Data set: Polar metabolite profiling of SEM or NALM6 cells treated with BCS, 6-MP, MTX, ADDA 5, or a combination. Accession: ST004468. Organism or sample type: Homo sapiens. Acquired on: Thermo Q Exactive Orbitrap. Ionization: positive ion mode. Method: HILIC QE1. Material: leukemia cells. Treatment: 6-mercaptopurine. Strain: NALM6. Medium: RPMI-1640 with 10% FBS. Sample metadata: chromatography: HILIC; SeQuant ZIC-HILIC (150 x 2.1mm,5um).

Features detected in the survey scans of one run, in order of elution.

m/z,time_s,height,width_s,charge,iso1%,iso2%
154.044,856,3.0e4,59,-,-,-
204.076,856,3.0e4,20,-,-,-
377.984,856,2.8e4,15,-,-,-
180.029,858,3.5e4,95,-,-,-
238.167,858,2.6e4,10,-,-,-
136.061,859,8.0e5,8,-,-,-
104.107,859,4.3e4,15,-,-,-
137.034,861,3.8e4,56,-,-,-
154.122,861,3.0e4,26,-,-,-
125.084,863,2.5e5,16,-,-,-
75.055,864,7.1e5,11,-,-,-
83.060,864,4.8e5,11,-,-,-
88.076,864,4.0e5,13,-,-,-
176.139,864,2.7e5,11,-,-,-
120.065,864,2.5e5,13,-,-,-
102.128,864,1.6e5,11,-,-,-
100.112,864,1.6e5,13,-,-,-
72.081,864,1.2e5,13,-,-,-
115.123,864,1.0e5,11,-,-,-
117.113,864,7.8e4,8,-,-,-
95.060,864,7.3e4,11,-,-,-
89.107,864,6.9e4,8,-,-,-
89.071,864,4.8e4,30,-,-,-
193.143,864,4.3e4,10,-,-,-
185.184,864,3.6e4,25,-,-,-
204.086,864,3.5e4,46,-,-,-
110.060,864,3.4e4,21,-,-,-
98.096,864,3.0e4,8,-,-,-
216.195,864,2.7e4,23,-,-,-
548.228,869,3.7e4,20,-,-,-
112.112,871,8.3e4,20,-,-,-
709.934,871,4.1e4,8,-,-,-
164.034,871,3.5e4,61,-,-,-
144.102,871,3.1e4,33,-,-,-
150.066,871,3.0e4,30,-,-,-
164.082,871,2.8e4,16,-,-,-
387.165,871,2.7e4,11,-,-,-
100.063,873,3.7e5,20,-,-,-
298.127,874,3.0e4,16,-,-,-
113.034,876,4.7e4,123,-,-,-
178.035,876,3.4e4,18,-,-,-
175.071,876,3.0e4,35,-,-,-
191.045,876,2.9e4,44,-,-,-
238.166,876,2.6e4,20,-,-,-
99.079,877,7.7e5,38,-,-,-
125.084,877,3.3e5,11,-,-,-
114.066,877,1.8e5,33,-,-,-
206.055,877,3.9e4,77,-,-,-
172.169,877,3.0e4,30,-,-,-
273.032,877,2.9e4,25,-,-,-
195.135,877,2.8e4,13,-,-,-
190.034,879,3.1e4,8,-,-,-
425.930,881,4.0e4,16,-,-,-
103.086,881,3.5e4,36,-,-,-
120.055,881,2.6e4,23,-,-,-
85.039,882,1.8e5,20,-,-,-
154.990,882,1.7e5,79,-,-,-
153.077,882,1.0e5,23,-,-,-
155.092,882,1.0e5,64,-,-,-
196.119,882,9.3e4,25,-,-,-
179.093,882,8.0e4,49,-,-,-
178.108,882,5.8e4,59,-,-,-
149.082,882,5.3e4,30,-,-,-
221.055,882,4.7e4,202,-,-,-
452.246,882,4.5e4,18,-,-,-
100.082,882,4.3e4,33,-,-,-
99.055,882,4.2e4,97,-,-,-
137.082,882,3.4e4,28,-,-,-
177.127,882,3.3e4,18,-,-,-
204.076,882,3.2e4,10,-,-,-
172.060,882,3.1e4,18,-,-,-
271.094,882,3.1e4,21,-,-,-
197.001,882,2.9e4,43,-,-,-
171.040,882,2.8e4,35,-,-,-
225.071,882,2.8e4,16,-,-,-
313.117,882,2.8e4,18,-,-,-
377.984,882,2.6e4,15,-,-,-
315.970,882,2.5e4,18,-,-,-
364.023,882,2.5e4,8,-,-,-
196.016,884,7.8e4,41,-,-,-
178.061,884,4.3e4,97,-,-,-
227.066,884,3.6e4,69,-,-,-
140.070,884,3.5e4,59,-,-,-
278.902,884,3.0e4,28,-,-,-
172.096,884,3.0e4,26,-,-,-
209.055,884,2.8e4,21,-,-,-
204.050,884,2.6e4,12,-,-,-
268.103,887,2.6e4,31,-,-,-
136.062,889,7.8e5,7,-,-,-
76.039,891,1.9e5,10,-,-,-
85.076,891,4.2e4,67,-,-,-
347.953,891,3.2e4,21,-,-,-
168.029,892,5.2e4,108,-,-,-
192.076,892,4.2e4,118,-,-,-
153.102,892,2.7e4,15,-,-,-
436.009,894,7.3e4,18,-,-,-
160.133,894,3.5e4,48,-,-,-
270.242,894,3.4e4,26,-,-,-
204.170,894,2.8e4,12,-,-,-
140.959,894,2.7e4,12,-,-,-
409.072,896,3.9e5,16,1,14,-
327.139,896,1.8e5,23,-,-,-
414.026,896,1.3e5,20,-,-,-
734.981,896,5.0e4,33,-,-,-
190.061,896,3.1e4,36,-,-,-
272.185,896,2.9e4,33,-,-,-
159.076,897,1.0e5,39,-,-,-
215.223,897,2.8e4,16,-,-,-
225.196,899,3.1e4,15,-,-,-
117.113,900,7.0e4,20,-,-,-
98.096,900,4.9e4,25,-,-,-
117.138,900,4.0e4,36,-,-,-
143.081,902,8.6e4,23,-,-,-
376.005,902,4.8e4,23,-,-,-
204.086,902,4.8e4,25,-,-,-
135.055,902,4.5e4,107,-,-,-
190.034,902,4.0e4,57,-,-,-
157.060,902,3.9e4,89,-,-,-
225.071,902,3.8e4,13,-,-,-
169.133,902,3.3e4,21,-,-,-
164.082,902,3.2e4,33,-,-,-
177.127,902,2.9e4,10,-,-,-
127.086,902,2.9e4,56,-,-,-
70.065,902,2.6e4,26,-,-,-
119.085,904,2.7e5,85,-,-,-
519.260,904,9.6e4,85,-,-,-
143.045,904,4.4e4,162,-,-,-
278.120,904,4.4e4,31,-,-,-
166.086,904,4.0e4,43,-,-,-
231.097,904,3.8e4,72,-,-,-
273.032,904,3.6e4,13,-,-,-
419.113,904,3.0e4,10,-,-,-
214.143,904,2.9e4,8,-,-,-
171.040,904,2.7e4,15,-,-,-
206.044,904,2.6e4,30,-,-,-
424.965,905,7.0e4,18,-,-,-
206.113,905,5.0e4,36,-,-,-
136.075,905,4.1e4,74,-,-,-
96.044,905,4.1e4,87,-,-,-
172.097,905,4.1e4,16,-,-,-
162.066,905,3.6e4,41,-,-,-
182.045,905,3.3e4,28,-,-,-
201.123,907,2.8e4,13,-,-,-
125.084,909,2.8e5,7,-,-,-
167.034,909,3.4e4,72,-,-,-
434.956,910,9.7e4,21,-,-,-
457.941,910,6.3e4,25,-,-,-
431.003,912,4.2e4,21,-,-,-
152.082,914,3.4e4,87,-,-,-
450.930,915,5.2e4,18,-,-,-
456.938,917,3.3e5,25,-,-,-
430.000,917,2.4e5,25,-,-,-
202.118,917,1.4e5,49,-,-,-
478.920,917,6.2e4,26,-,-,-
208.045,917,3.5e4,29,-,-,-
444.379,918,1.7e5,97,-,-,-
286.248,918,8.3e4,75,-,-,-
130.097,918,3.8e4,26,-,-,-
249.108,918,3.7e4,28,-,-,-
230.175,918,3.5e4,10,-,-,-
384.159,918,3.2e4,20,-,-,-
710.076,920,7.0e4,16,-,-,-
472.912,920,5.6e4,21,-,-,-
132.065,920,5.0e4,72,-,-,-
166.013,920,4.4e4,43,-,-,-
100.039,920,4.3e4,97,-,-,-
194.044,920,4.0e4,97,-,-,-
174.997,920,3.6e4,95,-,-,-
431.384,920,3.6e4,15,-,-,-
118.122,920,3.4e4,41,-,-,-
172.060,920,3.2e4,74,-,-,-
242.065,920,3.1e4,74,-,-,-
169.133,920,3.0e4,21,-,-,-
162.066,920,2.6e4,20,-,-,-
116.045,922,5.4e4,34,-,-,-
237.169,922,4.1e4,33,-,-,-
158.986,922,3.7e4,67,-,-,-
110.071,922,3.4e4,44,-,-,-
322.031,922,3.2e4,23,-,-,-
101.074,922,3.1e4,11,-,-,-
109.101,922,3.0e4,15,-,-,-
214.143,922,2.9e4,18,-,-,-
186.039,922,2.9e4,20,-,-,-
164.045,922,2.8e4,15,-,-,-
363.010,923,4.3e4,52,-,-,-
709.934,925,7.2e4,29,-,-,-
102.074,928,1.8e5,38,-,-,-
102.068,928,3.9e4,25,-,-,-
193.122,928,3.9e4,43,-,-,-
97.076,928,3.1e4,15,-,-,-
367.093,930,6.4e4,62,-,-,-
180.109,930,5.0e4,69,-,-,-
439.224,930,4.5e4,107,-,-,-
118.082,930,4.0e4,29,-,-,-
215.139,930,3.3e4,7,-,-,-
159.099,930,2.9e4,21,-,-,-
525.280,932,4.3e4,85,-,-,-
205.060,932,3.8e4,118,-,-,-
621.318,932,3.8e4,8,-,-,-
168.138,932,3.5e4,29,-,-,-
503.230,933,6.8e4,67,-,-,-
412.389,933,6.6e4,110,-,-,-
445.382,933,5.4e4,95,-,-,-
548.228,933,3.1e4,25,-,-,-
164.034,933,3.1e4,29,-,-,-
129.102,933,2.9e4,13,-,-,-
102.013,933,2.8e4,8,-,-,-
199.169,933,2.7e4,10,-,-,-
355.154,935,5.3e4,116,-,-,-
112.087,935,3.5e4,25,-,-,-
163.079,935,3.4e4,28,-,-,-
485.219,935,3.1e4,16,-,-,-
254.175,935,3.0e4,31,-,-,-
127.086,935,2.8e4,21,-,-,-
428.384,936,9.6e4,67,-,-,-
710.219,936,6.0e4,8,-,-,-
452.246,936,4.9e4,126,-,-,-
250.177,936,3.2e4,25,-,-,-
537.191,936,3.1e4,10,-,-,-
749.993,938,9.9e4,33,1,43,-
178.159,938,6.2e4,131,-,-,-
305.141,938,5.7e4,97,-,-,-
343.147,938,5.1e4,72,-,-,-
326.105,938,4.5e4,13,-,-,-
145.170,938,4.1e4,121,-,-,-
448.363,938,3.5e4,38,-,-,-
182.117,938,3.3e4,20,-,-,-
151.021,938,3.0e4,15,-,-,-
456.231,940,5.3e4,85,-,-,-
118.090,940,4.8e4,51,-,-,-
338.341,940,4.2e4,129,-,-,-
450.340,940,3.6e4,13,-,-,-
130.159,941,3.4e4,15,-,-,-
155.118,941,2.7e4,10,-,-,-
358.367,943,5.2e4,113,-,-,-
196.133,943,3.9e4,74,-,-,-
473.264,943,3.4e4,15,-,-,-
270.148,945,1.0e5,123,-,-,-
189.087,945,8.6e4,41,-,-,-
374.362,945,4.0e4,16,-,-,-
117.138,945,3.2e4,8,-,-,-
295.211,945,3.0e4,21,-,-,-
207.097,948,1.9e5,41,-,-,-
449.337,948,1.0e5,75,-,-,-
507.259,948,4.9e4,110,-,-,-
158.081,948,3.6e4,120,-,-,-
273.032,948,3.4e4,7,-,-,-
354.152,948,2.8e4,25,-,-,-
798.998,950,5.9e5,31,1,36,-
302.243,950,1.1e5,43,-,-,-
710.077,950,6.5e4,23,-,-,-
825.935,950,5.6e4,21,-,-,-
801.997,950,4.8e4,23,-,-,-
226.159,950,4.5e4,138,-,-,-
174.997,950,3.8e4,31,-,-,-
152.082,950,3.8e4,10,-,-,-
145.108,950,3.7e4,57,-,-,-
244.088,950,3.6e4,10,-,-,-
136.075,950,3.2e4,20,-,-,-
164.128,950,3.1e4,23,-,-,-
204.170,950,3.0e4,15,-,-,-
180.102,950,2.9e4,13,-,-,-
368.164,951,5.5e4,131,-,-,-
364.023,951,4.4e4,72,-,-,-
189.196,951,4.2e4,111,-,-,-
178.061,951,3.7e4,13,-,-,-
414.025,951,3.0e4,10,-,-,-
288.228,951,2.9e4,20,-,-,-
803.953,953,1.3e5,30,1,37,26
194.045,953,3.8e4,11,-,-,-
233.085,953,3.6e4,8,-,-,-
230.065,953,3.4e4,31,-,-,-
140.045,953,3.3e4,16,-,-,-
188.091,953,3.1e4,16,-,-,-
384.159,953,3.1e4,39,-,-,-
471.269,953,3.0e4,13,-,-,-
397.991,953,2.8e4,10,-,-,-
236.123,954,7.6e4,72,-,-,-
709.790,954,7.3e4,26,-,-,-
157.061,954,3.8e4,33,-,-,-
298.110,954,2.9e4,15,-,-,-
118.050,956,3.8e4,26,-,-,-
298.994,956,3.7e4,10,-,-,-
257.967,956,3.4e4,38,-,-,-
174.112,956,3.4e4,85,-,-,-
462.361,956,3.2e4,8,-,-,-
299.073,958,3.5e4,21,-,-,-
84.081,959,3.0e4,18,-,-,-
710.220,961,7.0e4,18,-,-,-
177.127,961,3.5e4,51,-,-,-
123.091,963,4.0e4,16,-,-,-
213.123,963,2.8e4,16,-,-,-
180.109,964,4.6e4,13,-,-,-
185.184,964,4.4e4,121,-,-,-
144.102,964,3.9e4,79,-,-,-
192.076,964,3.8e4,51,-,-,-
158.986,964,3.4e4,64,-,-,-
166.086,966,4.7e4,33,-,-,-
438.841,966,4.3e4,16,-,-,-
363.010,966,2.9e4,11,-,-,-
169.086,966,2.9e4,8,-,-,-
215.139,968,4.2e4,41,-,-,-
390.877,968,4.0e4,26,-,-,-
250.177,968,3.7e4,25,-,-,-
118.122,968,3.5e4,34,-,-,-
170.044,968,3.4e4,56,-,-,-
377.984,968,3.1e4,25,-,-,-
194.044,968,3.1e4,10,-,-,-
222.148,968,2.8e4,18,-,-,-
206.113,969,4.9e4,38,-,-,-
307.267,969,4.5e4,123,-,-,-
397.990,971,3.2e4,20,-,-,-
178.035,971,3.2e4,30,-,-,-
130.086,971,3.0e4,18,-,-,-
160.133,973,3.7e4,66,-,-,-
100.075,973,3.3e4,20,-,-,-
208.169,973,3.3e4,36,-,-,-
272.185,973,3.2e4,20,-,-,-
374.362,973,3.0e4,15,-,-,-
209.164,974,3.6e4,15,-,-,-
375.902,974,3.1e4,25,-,-,-
118.090,976,4.4e4,28,-,-,-
451.010,976,3.7e4,7,-,-,-
209.153,976,3.4e4,18,-,-,-
130.097,977,3.4e4,57,-,-,-
295.211,977,3.1e4,26,-,-,-
227.127,979,2.7e4,11,-,-,-
163.079,984,3.6e4,44,-,-,-
282.221,984,3.0e4,21,-,-,-
190.061,984,3.0e4,16,-,-,-
172.169,986,4.0e4,18,-,-,-
132.065,986,3.9e4,38,-,-,-
126.066,986,3.6e4,38,-,-,-
274.910,986,2.8e4,21,-,-,-
199.169,987,2.7e4,25,-,-,-
202.921,989,4.1e4,52,-,-,-
238.167,989,3.7e4,15,-,-,-
293.004,989,3.7e4,21,-,-,-
245.072,989,3.6e4,39,-,-,-
237.108,991,4.9e4,46,-,-,-
182.117,991,3.4e4,15,-,-,-
208.169,991,3.3e4,18,-,-,-
152.057,991,3.1e4,20,-,-,-
97.076,991,3.1e4,21,-,-,-
119.081,994,1.5e5,51,-,-,-
136.075,994,4.2e4,44,-,-,-
447.937,994,4.0e4,15,-,-,-
112.087,994,4.0e4,15,-,-,-
182.009,994,3.8e4,171,-,-,-
311.944,994,3.6e4,38,-,-,-
100.039,994,3.4e4,11,-,-,-
250.178,994,3.0e4,16,-,-,-
206.055,995,3.2e4,10,-,-,-
273.032,995,3.1e4,11,-,-,-
204.086,995,3.1e4,13,-,-,-
421.000,997,2.0e5,21,-,-,-
425.955,997,7.8e4,20,-,-,-
163.075,997,4.7e4,123,-,-,-
335.944,997,3.8e4,18,-,-,-
302.246,997,3.8e4,20,-,-,-
144.077,999,4.2e4,21,-,-,-
118.082,999,4.2e4,21,-,-,-
167.034,1000,3.5e4,59,-,-,-
160.133,1000,3.1e4,16,-,-,-
228.159,1002,2.8e4,11,-,-,-
237.169,1004,4.7e4,98,-,-,-
201.123,1005,4.0e4,31,-,-,-
363.010,1005,3.3e4,34,-,-,-
176.103,1007,3.2e5,41,-,-,-
419.113,1007,5.2e4,102,-,-,-
238.180,1007,4.1e4,89,-,-,-
130.086,1007,3.9e4,48,-,-,-
231.097,1007,3.7e4,28,-,-,-
140.070,1007,3.4e4,51,-,-,-
508.002,1007,3.4e4,38,-,-,-
709.790,1009,6.5e4,30,-,-,-
123.091,1009,4.3e4,61,-,-,-
166.086,1009,4.2e4,36,-,-,-
118.090,1009,4.2e4,26,-,-,-
199.169,1009,3.5e4,10,-,-,-
437.345,1009,3.4e4,21,-,-,-
230.065,1009,3.0e4,30,-,-,-
184.108,1010,3.9e4,7,-,-,-
98.096,1010,3.9e4,120,-,-,-
145.170,1010,3.9e4,11,-,-,-
115.086,1010,3.7e4,30,-,-,-
244.088,1010,3.1e4,34,-,-,-
233.085,1012,4.7e4,64,-,-,-
157.060,1012,4.2e4,51,-,-,-
135.055,1012,3.7e4,66,-,-,-
84.081,1012,3.4e4,16,-,-,-
215.139,1014,3.6e4,20,-,-,-
400.885,1014,3.4e4,34,-,-,-
422.865,1014,3.2e4,10,-,-,-
238.167,1015,3.5e4,18,-,-,-
252.144,1015,3.2e4,18,-,-,-
174.997,1015,3.2e4,23,-,-,-
206.055,1015,3.0e4,13,-,-,-
87.092,1015,2.9e4,20,-,-,-
710.221,1017,5.3e4,18,-,-,-
